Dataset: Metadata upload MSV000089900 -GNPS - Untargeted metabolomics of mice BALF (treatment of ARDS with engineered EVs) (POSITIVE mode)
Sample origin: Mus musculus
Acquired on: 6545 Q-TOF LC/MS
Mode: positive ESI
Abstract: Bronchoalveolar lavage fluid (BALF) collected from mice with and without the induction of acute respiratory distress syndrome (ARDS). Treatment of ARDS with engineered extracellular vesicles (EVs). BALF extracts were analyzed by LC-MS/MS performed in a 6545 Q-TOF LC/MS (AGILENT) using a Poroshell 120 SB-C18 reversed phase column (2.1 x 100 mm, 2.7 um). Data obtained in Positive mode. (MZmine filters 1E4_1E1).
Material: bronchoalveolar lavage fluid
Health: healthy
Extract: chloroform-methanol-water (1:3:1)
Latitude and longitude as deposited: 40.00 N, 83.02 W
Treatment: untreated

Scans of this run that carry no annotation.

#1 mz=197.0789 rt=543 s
56.9638: 96
63.0216: 14
83.0235: 43
84.9698: 10
85.0554: 5
102.9693: 30
106.9801: 53
118.9235: 35
136.9280: 76
142.0518: 21
146.9981: 17
149.0147: 34
150.9566: 48
164.9830: 72
168.0748: 52
178.9106: 40
183.9126: 26
189.0477: 100
189.1121: 5
197.0807: 73

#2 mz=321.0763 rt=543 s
97.0607: 59
141.0918: 38
171.1141: 32
179.0695: 8
186.1026: 100
186.1414: 8
193.0476: 11
212.9022: 29
216.9362: 98
217.0165: 4
231.8863: 25
245.0653: 36
256.9555: 65
259.1274: 72
260.1227: 15
266.8865: 41
284.8687: 38
302.8902: 55
302.9731: 15
303.1188: 11
321.0776: 69

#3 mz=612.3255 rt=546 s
105.8669: 1
424.2234: 2
580.1108: 1
588.2778: 4
591.9001: 6
592.0235: 1
597.3876: 3
603.9128: 6
603.9818: 1
608.9349: 1
610.0011: 6
610.0824: 8
610.1458: 2
610.1946: 1
610.6696: 6
610.7642: 1
612.3236: 100

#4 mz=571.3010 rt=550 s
87.0461: 4
167.1107: 5
238.1413: 4
275.0119: 6
331.1734: 5
497.2248: 17
507.2692: 5
553.2845: 100

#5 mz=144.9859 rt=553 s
72.9392: 9
73.0130: 6
84.9600: 100
88.9423: 4
98.9860: 8
101.9832: 4
109.1020: 19

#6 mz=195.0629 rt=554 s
80.0084: 14
84.9596: 100
117.9549: 15
121.0999: 6
129.0676: 4
133.0048: 8
134.9413: 16
144.9595: 8
147.0204: 7
148.9559: 9
161.0759: 7
162.0540: 5
165.0614: 8
176.9511: 6
177.0269: 6
177.0870: 9

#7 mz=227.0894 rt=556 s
84.9594: 100
109.0996: 46
122.9898: 18
123.1167: 10
135.0616: 5
149.0542: 15
150.8743: 13
163.1202: 38
166.8985: 40
167.0547: 51
182.1583: 12
191.0010: 8
194.9364: 50
194.9691: 24
195.0859: 21
212.0897: 30

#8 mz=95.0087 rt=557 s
60.9852: 4
66.9816: 4
68.9812: 2
75.0034: 11
92.9926: 4
95.0077: 100

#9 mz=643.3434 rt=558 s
115.0822: 3
183.0997: 2
373.0993: 3
387.3205: 1
542.7182: 2
556.0930: 6
567.3090: 1
591.1708: 1
610.7653: 1
611.0815: 6
612.6868: 3
613.8854: 1
618.8395: 3
623.8470: 6
632.5364: 1
633.8394: 1
634.5547: 6
634.6766: 1
635.3392: 1
636.5646: 6
638.0515: 4
638.3320: 3
638.9357: 3
639.4006: 2
639.8798: 6
640.3068: 6
640.3912: 1
640.7958: 1
641.5471: 6
643.3492: 100

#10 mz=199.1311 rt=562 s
74.9286: 6
79.0553: 13
84.9578: 13
100.1109: 15
111.0809: 20
120.9519: 4
122.9707: 21
123.0205: 1
124.9407: 7
125.0978: 20
135.0476: 17
168.9996: 6
181.0096: 12
181.2308: 3
199.1277: 100

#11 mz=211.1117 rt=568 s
84.9614: 30
107.0808: 9
121.0469: 11
131.0134: 12
149.0182: 24
178.9550: 9
179.0271: 73
183.0836: 35
191.0486: 58
192.9710: 30
193.0060: 8
206.9188: 11
211.1094: 100

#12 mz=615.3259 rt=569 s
71.0491: 4
79.0534: 5
87.0414: 5
115.0749: 4
131.0865: 12
167.1042: 5
177.0871: 5
219.1313: 5
246.1382: 6
271.1501: 6
334.1767: 6
341.1826: 4
352.1823: 4
364.2176: 6
369.6847: 5
507.2790: 7
513.7740: 7
541.2546: 24
597.3093: 100
615.3296: 63

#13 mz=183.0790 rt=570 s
56.9627: 12
69.0046: 36
89.0005: 70
96.9918: 71
100.9531: 16
101.0063: 91
101.0496: 5
108.9596: 27
109.1007: 78
111.0103: 24
118.9206: 62
118.9682: 95
124.9612: 31
130.9576: 25
133.0261: 100
136.9303: 55
137.1154: 6
146.9946: 30
153.0579: 12
165.0110: 38
165.0569: 51
174.8784: 32

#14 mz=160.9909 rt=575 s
56.9440: 5
56.9632: 9
68.9812: 20
84.9574: 8
85.0139: 14
85.0228: 7
97.0043: 10
100.9338: 10
114.9158: 5
117.0011: 100
129.0111: 9
160.9918: 53

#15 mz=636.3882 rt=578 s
177.1089: 1
385.9677: 1
536.8156: 2
548.3335: 2
588.2951: 2
619.5858: 3
625.4828: 5
631.7498: 1
632.1429: 5
632.3245: 2
632.4905: 5
632.5639: 1
632.5929: 1
633.1390: 1
633.5215: 5
633.6526: 1
634.0698: 5
634.2069: 7
634.2707: 7
634.6013: 11
634.6765: 12
636.3909: 100

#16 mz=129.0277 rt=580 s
82.9594: 3
84.9597: 3
85.0144: 5
97.0030: 11
100.9301: 5
109.0219: 5
110.9504: 2
112.9263: 1
129.0309: 100

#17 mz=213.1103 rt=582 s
84.9604: 100
107.0878: 42
134.9411: 20
150.9698: 12
153.0077: 47
176.9895: 47
180.9685: 59
182.1509: 43
195.0963: 62
199.1793: 12
200.1829: 49

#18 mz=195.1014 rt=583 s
69.0677: 27
84.9600: 100
98.9901: 60
100.9885: 44
118.9499: 16
119.0106: 19
130.9423: 19
130.9631: 17
147.0191: 8
148.9574: 45
154.9697: 11
168.9609: 30
176.1417: 7
177.0349: 34

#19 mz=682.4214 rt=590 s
414.8450: 12
520.3188: 12
628.2415: 12
637.8377: 8
646.7926: 10
667.0859: 11
667.7107: 10
669.1678: 12
670.8723: 12
674.3292: 12
676.6851: 12
677.7841: 8
677.8899: 13
677.9965: 13
678.0461: 8
678.4990: 12
678.5774: 14
679.0244: 12
679.3556: 12
679.7710: 32
679.8818: 26
680.0326: 9
680.2793: 12
680.7601: 12
680.8482: 14
682.4230: 100

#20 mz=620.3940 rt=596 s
105.0682: 2
177.1096: 1
249.1448: 3
265.1717: 3
424.4757: 2
516.8870: 1
526.2946: 5
578.0269: 3
592.3691: 2
592.7759: 3
594.3745: 5
594.4885: 1
604.6828: 5
607.6136: 1
614.3961: 1
615.8146: 3
616.2746: 5
616.6017: 2
616.7947: 5
617.0052: 1
617.1297: 1
617.1832: 1
617.6871: 1
618.1452: 1
618.3947: 5
618.4886: 2
618.6855: 5
618.7980: 1
618.8604: 5
620.3983: 100

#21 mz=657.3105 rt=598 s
101.0579: 1
149.0958: 2
155.1035: 2
193.8058: 1
489.2895: 3
584.4884: 1
593.7010: 2
603.4224: 6
610.5420: 2
614.1954: 6
624.9636: 1
630.0291: 5
648.2026: 6
652.6424: 2
653.0967: 6
653.2378: 6
653.3572: 1
653.4710: 6
653.5692: 4
653.7957: 6
653.8620: 1
653.9182: 4
654.3636: 6
655.0019: 6
655.0904: 7
655.4911: 6
655.6390: 6
657.3101: 100

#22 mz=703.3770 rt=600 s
620.5297: 6
639.8755: 9
649.8745: 3
657.2908: 6
659.9833: 3
667.9219: 9
692.2894: 9
692.9225: 9
694.1822: 6
695.3329: 9
695.5176: 9
697.1989: 9
698.2407: 9
698.6400: 9
698.8236: 9
699.9100: 10
700.0210: 2
700.8239: 3
701.1025: 9
701.4567: 9
701.5406: 12
701.7134: 10
701.8660: 2
703.3741: 100

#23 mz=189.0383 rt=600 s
69.0298: 14
84.9591: 35
92.9465: 40
92.9620: 12
95.9410: 84
98.9526: 76
98.9732: 8
111.0797: 100
111.1275: 4
112.0759: 80
114.9478: 28
120.9556: 23
129.0545: 19
138.9247: 56
140.9638: 69
140.9764: 39
144.9139: 42
170.8762: 74
170.9188: 6

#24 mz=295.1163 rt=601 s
87.0417: 12
123.0398: 19
134.9424: 11
157.8509: 4
161.0955: 7
165.0057: 19
212.9480: 13
217.0314: 6
217.0578: 4
226.9565: 27
230.9486: 5
230.9747: 4
231.9819: 16
235.0860: 5
237.9196: 17
244.9013: 6
244.9279: 26
245.2088: 2
249.8830: 19
258.8823: 10
258.9412: 9
259.1308: 1
263.0030: 17
263.0904: 9
277.0997: 20
295.1140: 100

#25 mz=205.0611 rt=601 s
109.0643: 1
124.9642: 1
144.9794: 3
150.9814: 3
154.9705: 2
159.0761: 4
172.0041: 1
172.9537: 5
172.9848: 10
174.0704: 1
187.0025: 19
205.0602: 100

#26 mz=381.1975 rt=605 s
133.0872: 2
189.0470: 2
309.1891: 2
348.9278: 1
373.2126: 7
373.4255: 1
381.1971: 100

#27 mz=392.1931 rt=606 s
190.2286: 1
271.0009: 1
331.0786: 3
331.1142: 1
341.6558: 1
359.9320: 2
362.2198: 3
369.6625: 4
374.0660: 4
392.1920: 100

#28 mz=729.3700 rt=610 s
183.1346: 3
558.8209: 1
636.9681: 6
640.4389: 5
652.0299: 3
658.2318: 5
666.5356: 3
708.6025: 6
711.4241: 2
715.8627: 6
717.8878: 6
718.8735: 5
720.2244: 3
721.4091: 6
725.7354: 6
727.2056: 6
727.3352: 7
727.4153: 7
727.8459: 11
729.3721: 100

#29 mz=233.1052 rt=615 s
56.9635: 41
74.9341: 9
111.0121: 87
122.9507: 16
136.9296: 67
140.9162: 21
142.9792: 16
150.1538: 11
168.8692: 17
171.0230: 36
173.1077: 25
190.9819: 19
195.9291: 100
216.8172: 14
220.0770: 7
233.1018: 64

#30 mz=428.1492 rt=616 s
84.0781: 6
160.9894: 6
223.9960: 5
232.1933: 5
245.0920: 5
250.1631: 3
254.1701: 5
268.1602: 3
290.1524: 21
293.8546: 2
363.8497: 2
383.0767: 1
412.1966: 5
412.7096: 11
419.7091: 2
428.1504: 100

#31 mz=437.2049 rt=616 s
100.9901: 5
189.0423: 12
190.0457: 4
199.1027: 6
233.0702: 41
234.0693: 5
259.0869: 5
277.0973: 24
304.1363: 6
321.1238: 7
347.1378: 7
348.1636: 18
361.1693: 8
370.1730: 14
370.6695: 14
392.1880: 27
392.6877: 20
414.2025: 100
414.7033: 43
427.1971: 7

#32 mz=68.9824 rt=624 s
69.0315: 100
69.0760: 5

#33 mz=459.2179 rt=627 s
189.0436: 13
215.0564: 6
233.0703: 29
234.0716: 6
259.0841: 5
277.0958: 26
321.1210: 6
326.1466: 9
339.1558: 5
348.1562: 7
348.6575: 5
361.1696: 11
361.6642: 5
370.1748: 11
392.1879: 12
414.2007: 39
414.7076: 22
436.2139: 100
436.7169: 37
449.2100: 7

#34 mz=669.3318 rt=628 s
67.0554: 2
159.0809: 1
477.2970: 1
479.1371: 2
540.8781: 4
632.2159: 1
637.3889: 4
652.7381: 4
653.4742: 4
664.3641: 4
665.5211: 4
665.5790: 5
666.6002: 4
667.6198: 1
669.3309: 100

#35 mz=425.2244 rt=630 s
134.0889: 1
162.9874: 1
188.1013: 2
327.0674: 1
362.9103: 1
392.7890: 1
393.8526: 3
399.7621: 1
417.2368: 3
417.7332: 1
425.2237: 100

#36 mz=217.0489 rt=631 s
84.9593: 28
120.9560: 64
125.1338: 11
148.9581: 75
152.9817: 48
154.9439: 44
154.9781: 4
154.9999: 5
166.9971: 61
170.9388: 36
184.9124: 72
186.9222: 100
198.9882: 83

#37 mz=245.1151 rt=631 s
84.9593: 33
100.1111: 15
118.9361: 8
137.9271: 29
157.0330: 45
157.0537: 27
198.9117: 37
213.0766: 52
226.9081: 100
227.0620: 16
227.0879: 21

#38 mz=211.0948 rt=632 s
84.9604: 100
178.9597: 31
192.9173: 13
193.0637: 57
193.7726: 20

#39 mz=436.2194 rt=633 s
307.1699: 2
372.8350: 1
387.8803: 1
424.4485: 6
436.2200: 100

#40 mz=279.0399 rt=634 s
56.9656: 100
56.9991: 4
70.9780: 31
84.9605: 58
97.0503: 59
105.0309: 27
105.0417: 11
126.9448: 40
141.0389: 33
200.9046: 17
202.8733: 10
208.1794: 12
214.9191: 82
223.0739: 37
242.9397: 50
243.0653: 24
279.0409: 33
